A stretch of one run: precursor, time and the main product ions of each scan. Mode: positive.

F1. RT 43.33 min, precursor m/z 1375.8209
1357.8341 <100>
1297.2394 <56>
769.5073 <55>
1365.4479 <48>
1318.8207 <46>
779.8246 <43>
1208.3119 <42>
1316.7969 <41>
943.4457 <41>
679.5322 <38>
929.6056 <37>
1060.7767 <36>
1322.0635 <35>
1345.5643 <29>
517.3039 <26>
867.2933 <25>
881.6876 <24>
1287.2161 <24>

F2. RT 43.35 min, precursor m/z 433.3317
98.9842 <100>
210.9497 <31>
208.9527 <24>
320.9188 <5>
322.9157 <4>

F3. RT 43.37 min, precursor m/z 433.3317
320.9471 <100>
322.9148 <78>
210.9947 <11>
208.8754 <9>
318.9729 <7>
323.9348 <7>
313.3907 <6>
321.8211 <6>
416.2469 <5>
383.4041 <4>
187.1665 <4>

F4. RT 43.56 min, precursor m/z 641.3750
517.4420 <100>
565.3165 <23>
581.6179 <22>
495.4999 <22>
518.4014 <18>
551.9697 <15>
328.1992 <14>
543.0922 <14>
623.7294 <12>
549.6938 <10>
598.5167 <9>
223.1953 <9>
146.9544 <6>
382.3077 <5>
613.7335 <4>
253.0397 <4>
511.0075 <4>
281.0338 <4>

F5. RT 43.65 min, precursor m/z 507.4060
489.4197 <100>
447.2159 <30>
422.1590 <17>
448.3595 <17>
394.9535 <13>
149.1308 <13>
425.2738 <13>
471.4134 <12>
490.3263 <12>
255.2805 <12>
477.5026 <12>
323.3170 <12>
417.6778 <11>
223.1672 <11>
484.2842 <11>
463.3258 <10>
237.1939 <10>
462.3960 <8>

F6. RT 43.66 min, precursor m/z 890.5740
286.9895 <100>
287.9935 <13>
728.4719 <4>
184.0731 <4>

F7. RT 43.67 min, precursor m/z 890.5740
286.9556 <100>
287.9360 <29>
872.6531 <27>
803.7156 <21>
268.9097 <7>
770.7253 <6>
858.7573 <6>
830.3429 <5>
663.0555 <5>
585.5902 <5>
845.7687 <5>
534.0974 <5>
846.8545 <4>
840.6724 <4>
777.3977 <4>

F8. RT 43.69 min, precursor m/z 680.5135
184.0730 <100>
185.0766 <28>
186.0773 <13>

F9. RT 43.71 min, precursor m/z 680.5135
563.5870 <100>
637.3793 <81>
184.9889 <71>
592.1096 <58>
606.5597 <54>
671.4963 <53>
662.5600 <47>
652.1574 <44>
590.2283 <35>
620.1438 <33>
449.5359 <32>
608.0480 <28>
340.1909 <23>
556.7069 <21>
184.1613 <20>
264.1182 <19>
206.9296 <12>

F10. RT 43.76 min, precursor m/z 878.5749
819.9176 <100>
791.6237 <66>
861.6095 <44>
700.3513 <28>
793.7007 <26>
820.6523 <21>
860.7188 <19>
679.4932 <18>
183.9533 <16>
869.5275 <16>
574.2284 <16>
618.6725 <14>
650.5518 <12>
636.4111 <12>
851.0425 <11>
539.2975 <11>
822.4648 <10>
720.7252 <10>

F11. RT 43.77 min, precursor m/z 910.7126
283.0182 <100>
628.5350 <17>
284.0226 <15>
184.0745 <6>
650.5046 <5>

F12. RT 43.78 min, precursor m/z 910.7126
650.5513 <100>
283.0049 <46>
649.6100 <19>
628.5300 <18>
283.9673 <9>
651.5275 <9>
883.5573 <7>
668.6669 <6>
892.6973 <5>
850.4819 <4>

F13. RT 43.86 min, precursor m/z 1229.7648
1169.3285 <100>
1211.6089 <83>
882.8882 <81>
870.3069 <68>
1112.7133 <66>
753.4916 <66>
1185.6523 <63>
725.3496 <63>
874.2235 <50>
1142.7913 <50>
797.7770 <50>
1075.0200 <47>
628.8928 <40>
1171.6539 <36>
617.4871 <35>
423.2912 <35>
904.4288 <34>
267.9281 <23>

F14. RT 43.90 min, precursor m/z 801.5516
184.0506 <100>
742.6007 <88>
783.5736 <86>
463.5221 <53>
185.0584 <50>
219.1593 <48>
461.3340 <40>
792.2098 <40>
704.6333 <39>
776.5939 <29>
784.5723 <27>
306.0019 <22>
757.7345 <22>
743.7458 <20>
741.6338 <20>
683.4022 <19>
487.4016 <19>
700.5692 <16>

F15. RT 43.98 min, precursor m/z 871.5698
283.0185 <100>
184.0727 <32>
611.5417 <25>
589.5150 <20>
515.1586 <7>
775.9830 <6>
689.0634 <5>
313.2523 <5>
747.4013 <4>
366.9177 <4>
148.1329 <4>
729.5902 <4>
295.0958 <4>

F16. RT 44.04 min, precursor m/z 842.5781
824.6561 <100>
768.5728 <45>
518.5958 <34>
833.8574 <23>
706.1268 <17>
578.3599 <16>
784.9242 <15>
783.5250 <15>
767.5121 <15>
184.0406 <13>
825.5359 <11>
521.5610 <11>
787.2267 <10>
757.7821 <10>
715.2704 <9>
485.3522 <9>
700.7417 <9>
348.2396 <8>

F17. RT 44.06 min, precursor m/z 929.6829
483.4680 <100>
469.4508 <87>
665.5770 <28>
844.6068 <22>
893.6766 <14>
911.8215 <11>
287.0472 <10>
870.6400 <9>
744.8187 <7>
869.7935 <6>
687.6749 <5>
643.4066 <5>
685.7136 <5>
470.3605 <5>
576.6353 <5>
845.3436 <5>
925.0886 <4>
799.8616 <4>

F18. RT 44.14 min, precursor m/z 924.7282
906.5342 <100>
664.5726 <96>
682.5056 <44>
907.6082 <34>
665.6764 <33>
888.8135 <23>
893.9255 <22>
568.2941 <21>
299.0801 <21>
345.2939 <21>
638.4221 <18>
700.6102 <18>
569.4355 <17>
359.2023 <17>
643.5073 <16>
587.3121 <16>
725.2943 <15>
892.7332 <15>

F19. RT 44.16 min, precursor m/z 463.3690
445.3955 <100>
309.1753 <93>
446.1629 <86>
308.2764 <78>
141.0931 <76>
323.2032 <75>
142.1495 <53>
322.1874 <50>
291.2400 <50>
305.1858 <48>
290.2000 <47>
304.1690 <44>
99.0139 <44>
156.1296 <33>
307.3063 <25>
157.1227 <25>
143.1504 <23>
289.1422 <22>

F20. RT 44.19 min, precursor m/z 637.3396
637.3412 <100>
431.1744 <35>
367.2032 <15>
581.2410 <13>
311.1404 <10>
184.0730 <9>
375.1117 <6>
337.1923 <5>
525.1788 <5>
281.1297 <5>
385.2136 <3>
255.0779 <2>
393.0863 <2>
353.1874 <1>

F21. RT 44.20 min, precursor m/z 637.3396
431.1226 <100>
581.2731 <94>
375.0668 <38>
367.2477 <11>

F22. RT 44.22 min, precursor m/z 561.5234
543.6177 <100>
281.2450 <71>
225.2366 <27>
263.2669 <26>
319.1783 <20>
544.5952 <19>
127.1147 <19>
321.1748 <18>
501.2900 <15>
552.4113 <14>
445.3292 <12>
279.2520 <12>
525.4949 <12>
526.4183 <11>
245.1514 <11>
155.0841 <11>
490.3543 <10>
399.2427 <10>

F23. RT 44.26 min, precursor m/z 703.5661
184.0063 <100>
184.9734 <23>
685.4990 <22>
186.1158 <13>

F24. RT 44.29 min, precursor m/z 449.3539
291.1403 <100>
290.1490 <83>
141.0705 <42>
142.0758 <28>
289.1469 <25>
309.2373 <12>
143.1584 <9>
99.1294 <9>
308.2597 <8>
431.3824 <7>
85.1193 <6>
150.0006 <6>
393.1070 <5>
149.0385 <5>

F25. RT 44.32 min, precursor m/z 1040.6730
1022.3990 <100>
1010.9039 <95>
921.7013 <81>
388.1152 <65>
411.7395 <63>
1020.5343 <53>
632.2363 <49>
798.2902 <48>
979.3942 <39>
903.0345 <34>
938.2712 <34>
889.5638 <32>
953.3132 <32>
947.7786 <32>
654.2786 <19>
1013.9775 <18>
604.3960 <12>

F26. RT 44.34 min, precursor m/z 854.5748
767.4489 <100>
836.6367 <61>
573.4599 <20>
837.5045 <18>
795.7250 <14>
713.2682 <9>
184.0168 <9>
497.2745 <8>
792.6974 <8>
663.7820 <6>
780.4774 <6>
752.7747 <6>
770.5902 <6>
822.4424 <6>
701.3578 <6>
463.2513 <6>
287.3415 <5>
625.5962 <5>

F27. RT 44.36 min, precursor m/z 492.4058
474.4200 <100>
264.2376 <65>
236.2293 <55>
270.1662 <46>
439.3862 <29>
432.3947 <27>
254.1446 <22>
350.2607 <18>
430.1884 <18>
447.5269 <17>
380.4408 <14>
414.2835 <13>
434.7852 <12>
433.4484 <9>
446.2461 <8>
339.3577 <7>
431.7843 <7>

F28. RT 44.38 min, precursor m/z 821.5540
803.6089 <100>
464.2519 <71>
481.2654 <59>
765.5372 <50>
483.3223 <44>
465.2220 <38>
762.6102 <38>
723.6748 <29>
701.6754 <25>
649.6028 <22>
761.5836 <22>
462.9875 <21>
184.9240 <20>
184.0535 <19>
812.6263 <18>
612.3932 <18>
604.4591 <18>
499.4949 <16>

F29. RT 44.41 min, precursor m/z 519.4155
501.5190 <100>
459.2558 <26>
502.3557 <21>
284.0670 <19>
474.4425 <16>
463.4480 <16>
311.1957 <16>
251.9709 <15>
271.2192 <15>
437.7556 <15>
197.0915 <12>
331.2893 <11>
477.2499 <11>
445.5220 <10>
460.2286 <10>
435.4571 <10>
264.3176 <9>
333.3015 <9>

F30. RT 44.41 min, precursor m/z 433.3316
98.9842 <100>
210.9497 <25>
208.9527 <19>

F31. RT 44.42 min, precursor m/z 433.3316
322.9542 <100>
320.9571 <97>
318.8157 <23>
210.9579 <18>
275.2068 <17>
321.9212 <16>
289.1992 <16>
208.9334 <12>
415.4547 <10>
140.9992 <7>
323.9002 <7>
212.9718 <7>
127.1368 <7>
293.1548 <5>
416.3234 <5>
377.0831 <5>
263.0138 <4>
283.2230 <4>

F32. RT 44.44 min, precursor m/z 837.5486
499.3459 <100>
778.3931 <89>
563.3346 <67>
498.7006 <60>
750.6530 <59>
777.4907 <49>
792.1459 <48>
767.4629 <41>
815.4960 <39>
819.2716 <38>
479.3603 <35>
628.3861 <34>
805.7936 <33>
673.7570 <29>
623.4281 <27>
340.3419 <26>
577.5989 <26>
346.2891 <25>

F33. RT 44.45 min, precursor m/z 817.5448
184.0726 <100>
219.1733 <32>
185.0759 <11>
386.0157 <7>
140.0229 <7>
100.0244 <6>

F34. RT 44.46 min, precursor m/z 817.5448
758.4550 <100>
632.5996 <53>
788.5596 <49>
799.5236 <46>
757.4818 <33>
719.6335 <33>
786.1074 <30>
800.8145 <27>
378.7162 <23>
557.3917 <19>
730.8296 <18>
550.4058 <17>
461.2918 <16>
761.5847 <16>
433.0566 <15>
619.5603 <15>
781.6514 <14>
431.0400 <14>

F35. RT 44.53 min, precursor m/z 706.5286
184.0730 <100>
185.0766 <23>
186.0773 <10>

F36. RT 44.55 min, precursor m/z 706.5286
183.9566 <100>
688.6250 <35>
430.3161 <24>
186.1125 <18>
550.1050 <17>
689.5298 <15>
606.7723 <14>
429.2623 <13>
687.4652 <11>
700.9385 <10>
338.1700 <10>
592.6458 <9>
483.4564 <8>
608.6956 <8>
637.3283 <8>
391.3850 <7>
369.9388 <7>
632.4686 <6>

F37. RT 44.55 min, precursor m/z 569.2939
457.1685 <100>
401.1062 <19>
513.2314 <14>

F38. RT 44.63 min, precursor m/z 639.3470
583.4457 <100>
432.3036 <35>
353.2718 <32>
595.5065 <30>
582.3633 <24>
376.2527 <21>
539.6457 <20>
383.2657 <17>
283.1425 <16>
327.2278 <16>
433.3239 <15>
387.1442 <15>
607.3407 <13>
515.4413 <12>
551.7855 <12>
621.6224 <11>
622.4443 <8>
241.0656 <7>

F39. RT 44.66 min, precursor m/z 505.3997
487.3748 <100>
319.3168 <55>
373.3264 <41>
497.1248 <39>
461.3615 <37>
193.1980 <32>
447.5221 <25>
389.2976 <23>
342.9515 <21>
206.2020 <19>
238.2132 <17>
402.1290 <15>
462.4039 <13>
324.3997 <12>
488.3120 <11>
432.2715 <10>
126.9635 <9>
503.1437 <6>

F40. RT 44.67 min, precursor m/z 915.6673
286.9896 <100>

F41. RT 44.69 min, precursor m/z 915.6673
286.8994 <100>
469.3247 <40>
651.4472 <10>
897.6311 <8>
287.9592 <7>
898.7421 <6>
899.6594 <5>
830.2279 <5>
850.8123 <4>
893.9060 <4>

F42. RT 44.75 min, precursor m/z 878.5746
819.6775 <100>
860.7388 <50>
861.6891 <43>
818.6050 <38>
554.5719 <32>
618.7144 <32>
858.2599 <27>
719.6932 <24>
791.6270 <22>
617.5406 <21>
695.9709 <20>
764.4641 <18>
679.2852 <18>
578.5023 <17>
286.9178 <16>
536.9147 <15>
796.6024 <15>
640.3521 <14>

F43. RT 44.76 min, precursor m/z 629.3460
341.3275 <100>
612.4268 <88>
611.5959 <82>
346.2950 <77>
555.6156 <68>
228.9911 <65>
340.2931 <57>
569.2578 <57>
372.2852 <55>
339.3824 <43>
149.1370 <37>
176.1873 <35>
145.1889 <34>
313.3883 <34>
620.6512 <33>
610.6049 <32>
215.1323 <31>
203.1941 <30>

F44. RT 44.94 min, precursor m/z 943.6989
483.3393 <100>
683.5173 <55>
782.8606 <26>
631.3503 <24>
926.7964 <21>
781.5929 <17>
925.7235 <17>
869.5782 <12>
913.9769 <10>
748.3057 <9>
605.1763 <9>
575.6508 <8>
884.5161 <8>
883.5579 <8>
760.3962 <8>
688.0110 <7>
787.4940 <7>
684.6724 <7>

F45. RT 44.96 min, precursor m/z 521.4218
503.3450 <100>
504.3689 <44>
417.2921 <24>
465.1970 <20>
265.2020 <19>
396.1167 <17>
461.2009 <17>
338.1531 <16>
505.3010 <14>
485.1748 <13>
489.2610 <13>
491.4487 <12>
407.3192 <11>
475.2361 <10>
382.9740 <10>
453.2986 <9>
439.3262 <8>
486.7982 <7>

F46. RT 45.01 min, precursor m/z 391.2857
374.2274 <100>
355.1745 <56>
265.0587 <47>
277.1666 <38>
195.1260 <35>
364.3282 <33>
257.1837 <30>
350.1096 <30>
216.0346 <28>
149.0050 <27>
331.1097 <26>
225.1799 <26>
372.8673 <22>
180.1628 <21>
321.2718 <20>
167.1029 <16>
177.0816 <15>
141.1081 <15>

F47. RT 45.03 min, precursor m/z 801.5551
184.0098 <100>
783.6464 <80>
219.0820 <39>
617.5834 <30>
741.6666 <30>
742.6492 <29>
489.2104 <28>
774.5540 <25>
727.4678 <21>
744.8292 <17>
461.3382 <15>
618.5372 <15>
784.5054 <15>
738.4581 <15>
462.4516 <13>
745.5358 <13>
660.4592 <12>
545.0315 <11>

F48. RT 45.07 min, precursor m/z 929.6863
469.4846 <100>
483.3582 <98>
929.6724 <81>
911.5844 <48>
886.5343 <24>
767.8419 <20>
869.2310 <19>
641.5204 <15>
645.2603 <14>
784.8193 <13>
845.6554 <12>
739.1282 <11>
666.5291 <11>
912.3160 <10>
569.6763 <10>
755.4655 <10>
669.4277 <9>
842.7219 <9>

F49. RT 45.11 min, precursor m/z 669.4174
613.4115 <100>
651.5668 <51>
638.8671 <48>
283.2587 <48>
626.6087 <44>
311.3443 <35>
611.7242 <29>
545.4432 <26>
523.3627 <26>
541.5967 <24>
474.3500 <22>
623.2145 <19>
652.2158 <16>
548.6946 <15>
557.3613 <15>
527.2535 <14>
507.5353 <12>
182.0966 <7>

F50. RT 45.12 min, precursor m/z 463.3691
305.2326 <100>
290.1795 <87>
351.2012 <71>
291.1929 <58>
304.2752 <57>
141.0137 <56>
445.4014 <54>
156.1800 <52>
142.0925 <42>
289.1182 <35>
155.1194 <34>
446.2328 <34>
309.2426 <34>
308.1741 <31>
99.0930 <28>
303.1328 <26>
322.2547 <24>
307.2471 <20>

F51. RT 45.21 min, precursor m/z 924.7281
664.5958 <100>
665.6172 <97>
706.4584 <66>
907.7301 <41>
906.5432 <30>
488.2785 <22>
682.5470 <20>
881.1536 <19>
660.3708 <18>
481.3308 <18>
661.3840 <16>
781.6660 <16>
761.8906 <15>
549.4417 <14>
707.5470 <14>
569.2958 <13>
345.1983 <13>
545.1535 <12>

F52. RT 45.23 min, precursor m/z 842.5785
824.7291 <100>
783.4795 <39>
781.2207 <34>
744.6233 <25>
682.6683 <25>
659.5222 <24>
816.1677 <22>
562.2106 <21>
262.1859 <20>
714.1038 <18>
322.0740 <18>
465.6908 <17>
745.3738 <17>
700.5363 <16>
798.6061 <16>
473.4435 <16>
799.8157 <14>
479.1891 <13>

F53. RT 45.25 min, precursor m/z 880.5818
286.9220 <100>
556.5514 <16>
821.7920 <11>
793.5033 <10>
625.3398 <7>
862.5254 <5>
863.7222 <5>

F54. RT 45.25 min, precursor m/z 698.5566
262.2524 <100>
499.2379 <93>
555.3000 <37>
184.0726 <30>
264.2668 <20>
515.4611 <12>
280.2622 <11>
191.1428 <11>
518.4868 <9>
611.3619 <8>
250.2539 <8>
225.0418 <7>
357.9881 <6>
285.7415 <6>
445.1711 <5>
178.0757 <5>
407.7355 <5>
126.0751 <5>

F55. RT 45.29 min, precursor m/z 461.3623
289.0844 <100>
303.1256 <74>
141.0863 <55>
155.0569 <40>
307.1451 <32>
99.0960 <20>
321.2460 <20>
85.1114 <15>
149.0587 <6>

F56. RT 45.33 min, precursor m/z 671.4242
653.5275 <100>
654.5045 <79>
627.3422 <58>
471.2713 <58>
612.4402 <57>
651.0525 <57>
448.4943 <44>
655.2343 <41>
547.6213 <39>
184.0939 <33>
311.3807 <31>
425.3735 <29>
504.8842 <29>
607.1753 <26>
617.3931 <24>
469.4560 <22>
283.2893 <17>
488.5823 <17>

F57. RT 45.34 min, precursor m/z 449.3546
149.0231 <100>
150.0265 <80>
151.0276 <30>
298.8497 <8>
363.1639 <6>
154.8931 <5>

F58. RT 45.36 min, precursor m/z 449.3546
449.3500 <100>
290.1975 <51>
291.2467 <33>
393.0375 <28>
431.4194 <23>
289.2308 <15>
85.0105 <13>
308.2592 <11>
313.2859 <10>
239.0934 <5>
433.1721 <5>
148.9906 <5>
267.2650 <5>
333.3578 <4>
309.3542 <4>
400.1714 <3>
345.0174 <3>
253.2431 <3>

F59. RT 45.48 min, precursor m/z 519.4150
501.3772 <100>
263.2197 <49>
502.1891 <44>
393.2267 <26>
262.2931 <25>
253.0624 <23>
462.4193 <18>
487.5942 <15>
275.1952 <14>
339.9533 <11>
388.2957 <10>
305.2986 <9>
503.3770 <9>
189.1185 <8>
492.9477 <8>
387.1699 <8>
133.8765 <8>
455.9240 <7>

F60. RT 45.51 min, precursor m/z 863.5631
845.6595 <100>
603.5892 <52>
284.9930 <43>
283.0178 <33>
581.5750 <29>
804.6429 <29>
778.7765 <25>
286.0539 <25>
283.9885 <22>
680.4824 <21>
592.7036 <19>
602.6426 <19>
507.2552 <18>
797.2922 <18>
717.6407 <18>
718.7205 <16>
751.3885 <16>
606.4296 <16>

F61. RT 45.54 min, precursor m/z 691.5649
184.0728 <100>
185.0765 <28>
186.0772 <13>

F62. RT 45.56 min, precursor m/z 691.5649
682.6243 <100>
673.7289 <83>
617.3644 <80>
648.4048 <74>
635.4418 <61>
309.2700 <54>
184.1027 <48>
435.2648 <46>
577.4846 <42>
588.1856 <39>
659.1782 <33>
253.1640 <33>
543.6604 <33>
619.2724 <24>
523.5908 <19>
628.2835 <12>

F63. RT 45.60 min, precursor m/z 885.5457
282.9512 <100>
625.5416 <55>
603.5490 <43>
643.5880 <7>

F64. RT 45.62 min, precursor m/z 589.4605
313.3166 <100>
571.4304 <80>
531.4488 <39>
251.2755 <29>
265.3081 <26>
572.4507 <25>
339.3516 <16>
515.6763 <16>
529.4341 <12>
135.1559 <12>
319.3964 <12>
253.2104 <12>
321.3054 <12>
526.5499 <11>
543.4101 <10>
213.1936 <10>
580.0439 <9>
561.6972 <9>

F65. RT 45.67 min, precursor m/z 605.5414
265.2943 <100>
266.2104 <94>
267.3197 <31>
323.3571 <29>
531.4614 <19>
321.3255 <16>
247.2100 <15>
248.2333 <14>
587.6589 <11>
191.1662 <9>
238.1793 <9>
152.1881 <9>
529.5498 <8>
150.1431 <8>
188.1001 <7>
164.1339 <7>
561.6173 <6>
596.1998 <6>

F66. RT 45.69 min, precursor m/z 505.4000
487.4644 <100>
420.2347 <25>
446.8100 <25>
488.4116 <24>
417.3101 <22>
496.9765 <18>
462.2901 <18>
486.1156 <16>
180.0147 <15>
463.1847 <11>
173.0015 <10>
431.0433 <9>
473.2440 <9>
396.4325 <8>
425.2886 <7>
445.3962 <7>
127.9939 <6>
432.2386 <6>

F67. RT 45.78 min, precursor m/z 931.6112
286.9089 <100>
895.5646 <12>
913.5601 <11>
667.5981 <10>
469.4146 <9>
470.3540 <8>
484.3455 <8>
649.1784 <8>
846.5166 <7>
689.4440 <6>
912.9127 <6>
871.7137 <6>
625.3782 <4>
869.3738 <4>
471.4685 <4>
884.3423 <4>

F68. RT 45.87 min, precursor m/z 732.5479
184.0053 <100>
714.6768 <29>
221.1355 <14>
185.2159 <14>
723.5388 <11>
672.6825 <10>
653.6826 <8>
673.3175 <7>
393.1726 <7>
255.0153 <6>
689.6187 <6>
715.4653 <6>
633.4624 <5>
649.4650 <5>
585.7067 <5>
691.7631 <4>
227.1806 <4>
269.1813 <4>

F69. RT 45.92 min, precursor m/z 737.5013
639.5547 <100>
457.3822 <27>
184.1013 <19>
575.8120 <16>
591.4222 <16>
557.8693 <15>
678.8804 <15>
618.1159 <14>
611.6154 <13>
702.6212 <10>
556.7460 <9>
646.1779 <8>
314.0460 <8>
680.7290 <8>
401.4486 <6>
468.3659 <6>
485.1227 <6>
482.1622 <5>

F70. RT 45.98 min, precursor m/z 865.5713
847.6465 <100>
848.8148 <32>
722.9722 <31>
837.5909 <25>
695.6821 <23>
311.2740 <22>
788.4594 <21>
807.3417 <21>
806.5671 <18>
677.2660 <17>
785.4775 <17>
502.9043 <17>
821.4181 <17>
510.0632 <16>
575.5659 <16>
438.4906 <16>
750.5027 <15>
703.5155 <15>

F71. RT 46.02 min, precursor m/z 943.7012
483.4293 <100>
926.8647 <30>
924.9738 <25>
900.7732 <21>
925.7493 <16>
883.7100 <16>
887.4708 <13>
783.7532 <11>
742.8313 <11>
781.6338 <11>
911.2024 <10>
800.6515 <9>
859.5204 <8>
660.3088 <8>
907.8323 <7>
882.9105 <7>
845.6001 <7>
541.4492 <7>

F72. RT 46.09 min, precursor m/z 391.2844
279.2564 <100>
149.0118 <98>
260.8875 <18>
167.0592 <18>
368.3430 <16>
181.0264 <12>
265.2225 <12>
191.2132 <11>
315.2719 <11>
346.3333 <9>
317.3538 <7>
139.1111 <7>
285.2308 <7>
228.1695 <7>
339.9375 <6>

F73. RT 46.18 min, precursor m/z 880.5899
862.7322 <100>
681.5920 <14>
620.7828 <11>
575.6666 <10>
676.6418 <10>
795.5066 <10>
822.5177 <8>
880.5958 <8>
615.6090 <8>
718.7654 <7>
619.6149 <7>
284.3037 <7>
675.7805 <7>
576.6078 <6>
793.5835 <6>
611.7771 <6>
184.0462 <6>
834.8619 <6>

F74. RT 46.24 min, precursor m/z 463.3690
445.4172 <100>
290.2527 <93>
156.1469 <85>
304.2307 <83>
141.1559 <76>
305.2383 <76>
291.2362 <73>
155.0841 <44>
142.1584 <43>
289.3086 <41>
303.0901 <34>
99.0837 <31>
308.2142 <30>
157.1210 <22>
351.2397 <21>
322.2000 <17>
307.2765 <16>
323.3036 <15>

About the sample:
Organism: Homo sapiens
Acquired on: LTQ Orbitrap Velos
Material: cultured lung cells, lipid extract
Treatment: pandemic H1N1 influenza virus (Cal04)
Time: 36 h
Strain: Calu-3
Extract: MPLEx chloroform/methanol, organic phase (lipids)
Method: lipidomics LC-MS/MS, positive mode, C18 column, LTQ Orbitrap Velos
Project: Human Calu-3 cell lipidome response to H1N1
